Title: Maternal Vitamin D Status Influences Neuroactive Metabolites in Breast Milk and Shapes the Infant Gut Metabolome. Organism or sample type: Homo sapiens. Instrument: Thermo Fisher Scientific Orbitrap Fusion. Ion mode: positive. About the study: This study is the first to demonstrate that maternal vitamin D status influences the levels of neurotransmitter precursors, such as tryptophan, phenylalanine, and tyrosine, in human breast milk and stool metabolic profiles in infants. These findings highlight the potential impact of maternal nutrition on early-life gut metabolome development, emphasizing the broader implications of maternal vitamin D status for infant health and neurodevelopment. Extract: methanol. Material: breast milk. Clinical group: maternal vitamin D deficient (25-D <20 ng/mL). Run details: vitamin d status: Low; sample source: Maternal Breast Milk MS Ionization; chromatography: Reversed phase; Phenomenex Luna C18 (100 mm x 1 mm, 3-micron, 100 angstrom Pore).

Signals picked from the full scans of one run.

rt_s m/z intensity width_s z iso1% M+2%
2098 430.7729 1.2e4 4 - - -
2099 100.0140 6.6e4 8 - - -
2099 133.9747 4.2e4 24 - - -
2099 138.9801 4.1e4 16 - - -
2099 118.9674 3.9e4 14 - - -
2099 307.1897 3.9e4 10 2 31 -
2099 351.2234 3.9e4 12 - - -
2099 111.5189 3.4e4 16 - - -
2099 392.2812 2.1e4 10 - - -
2099 161.0647 1.8e4 12 - - -
2099 266.9379 1.4e4 12 - - -
2099 358.7252 1.4e4 7 - - -
2099 350.7369 1.3e4 3 2 64 -
2099 112.5197 7.6e4 14 - - -
2099 112.5165 1.2e4 13 - - -
2100 157.9940 2.2e4 26 - - -
2100 135.9701 1.9e4 25 - - -
2100 382.7988 1.6e4 8 - - -
2101 412.2980 2.6e4 11 - - -
2101 101.0117 2.4e4 7 - - -
2101 351.7251 1.8e4 11 - - -
2101 389.7848 1.7e4 12 2 54 -
2101 392.7825 1.6e4 10 - - -
2101 326.9369 1.3e4 9 - - -
2101 413.2958 1.2e4 12 - - -
2101 291.8895 1.2e4 11 - - -
2101 256.1455 5.8e4 17 - - -
2101 484.9836 5.5e4 15 1 13 -
2101 220.5385 1.9e4 10 - - -
2101 111.0232 1.5e4 9 - - -
2101 528.6487 1.2e4 5 - - -
2101 299.1820 1.2e4 11 - - -
2102 255.6495 3.2e4 17 - - -
2102 331.9158 1.6e4 20 - - -
2102 171.9594 1.5e4 22 - - -
2102 100.0140 5.8e4 11 - - -
2102 175.4802 3.9e4 9 - - -
2102 184.4855 2.5e4 14 - - -
2102 240.9519 1.4e4 12 - - -
2102 153.9591 1.2e4 14 - - -
2103 284.9107 1.0e5 17 1 12 32
2103 502.9563 6.9e4 19 - - -
2103 411.7967 4.7e4 14 - - -
2103 643.5861 3.6e4 16 - - -
2103 499.9590 3.2e4 16 - - -
2103 391.7849 2.9e4 14 - - -
2103 502.9942 1.8e4 14 - - -
2103 252.4600 1.5e4 11 - - -
2103 102.5086 1.5e4 14 - - -
2103 256.9159 1.3e4 9 - - -
2103 221.9939 1.3e4 19 - - -
2103 547.9759 1.2e4 17 - - -
2103 388.2538 1.2e4 53 - - -
2103 142.9668 2.5e4 44 - - -
2103 130.5217 2.5e4 17 - - -
2103 372.3012 1.3e4 14 - - -
2104 175.9803 1.2e4 10 - - -
2104 371.3286 8.1e4 8 - - -
2104 150.9958 2.3e4 26 - - -
2105 124.0870 1.1e5 33 - - -
2105 195.9935 1.1e5 22 1 6 -
2105 178.9907 6.4e4 25 - - -
2105 121.9662 5.5e4 20 - - -
2105 504.9517 2.7e4 17 - - -
2105 224.9884 2.7e4 26 - - -
2105 354.9319 2.0e4 21 - - -
2105 201.9726 1.8e4 14 - - -
2105 224.9917 1.6e4 18 - - -
2105 171.9848 1.4e4 14 - - -
2106 119.0137 5.1e4 19 - - -
2106 110.0085 4.3e4 17 - - -
2106 140.9512 3.6e4 24 - - -
2106 123.9644 2.5e4 20 - - -
2106 181.9960 1.6e4 14 - - -
2106 182.9618 3.6e4 37 - - -
2106 103.9556 1.5e4 15 - - -
2107 129.0547 1.2e5 8 - - -
2107 371.2624 1.5e4 15 - - -
2107 137.9642 1.2e4 30 - - -
2107 189.9798 1.6e4 16 - - -
2107 193.0064 1.4e4 19 - - -
2107 170.4880 1.4e4 12 - - -
2108 154.9669 2.6e4 29 - - -
2108 644.5891 1.8e4 12 - - -
2108 166.9831 1.6e4 25 - - -
2108 372.3039 1.6e4 8 - - -
2108 108.0229 1.5e4 10 - - -
2108 172.9907 1.4e4 16 - - -
2108 196.9936 1.4e4 16 - - -
2108 166.9544 1.4e4 30 - - -
2108 125.9642 3.7e4 30 - - -
2109 167.9986 5.8e4 40 - - -
2109 181.9778 1.4e4 27 - - -
2109 371.2851 1.3e4 4 - - -
2110 217.1046 3.6e4 30 - - -
2110 427.3608 1.7e4 48 - - -
2111 149.9880 2.1e4 30 - - -
2112 126.9721 6.9e4 60 - - -
2112 372.3314 1.9e4 11 - - -
2112 173.0301 1.7e4 60 - - -
